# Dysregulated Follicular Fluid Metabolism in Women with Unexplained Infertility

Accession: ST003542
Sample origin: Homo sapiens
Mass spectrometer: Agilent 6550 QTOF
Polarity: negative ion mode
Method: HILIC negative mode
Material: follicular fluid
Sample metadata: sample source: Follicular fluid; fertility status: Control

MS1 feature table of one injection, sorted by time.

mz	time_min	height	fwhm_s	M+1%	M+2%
880.510	2.40	4.6e3	95	-	-
834.594	2.40	2.6e3	42	-	-
860.616	2.40	2.1e3	39	-	-
604.297	2.49	1.9e3	97	-	-
473.274	2.54	9.8e3	37	32	-
602.291	2.54	3.7e3	88	32	-
584.337	2.54	3.0e3	93	-	-
582.311	2.54	2.5e3	99	39	-
552.296	2.54	1.8e3	78	-	-
558.323	2.62	1.1e5	67	25	29
508.332	2.62	5.4e4	67	24	5
568.352	2.62	2.3e4	54	28	6
347.252	2.62	1.9e4	21	25	-
578.292	2.62	1.4e4	75	30	-
788.931	2.62	1.1e4	23	16	-
588.320	2.62	3.3e3	80	-	-
860.625	2.62	2.7e3	27	-	-
680.950	2.62	2.4e3	33	-	-
383.229	2.62	2.1e3	21	-	-
590.334	2.62	1.7e3	61	-	-
506.316	2.68	2.0e4	67	28	-
528.295	2.68	8.3e3	75	-	-
566.336	2.68	8.2e3	67	32	-
580.298	2.68	7.7e3	70	32	-
593.468	2.68	7.6e3	93	40	-
321.236	2.68	5.8e3	27	25	-
325.268	2.68	3.6e3	27	-	-
349.265	2.68	1.9e3	18	-	-
591.451	2.68	1.7e3	98	-	-
534.346	2.68	1.6e3	65	-	-
556.306	2.79	4.1e4	67	29	-
504.301	2.79	2.0e4	74	26	-
595.484	2.79	1.2e4	93	35	9
323.253	2.79	8.8e3	27	20	-
564.321	2.79	7.1e3	73	30	-
544.309	2.79	4.7e3	78	29	35
616.277	2.79	4.2e3	83	-	-
293.205	2.79	2.3e3	23	-	-
540.322	2.84	6.5e4	65	26	8
554.293	2.84	3.3e4	74	27	-
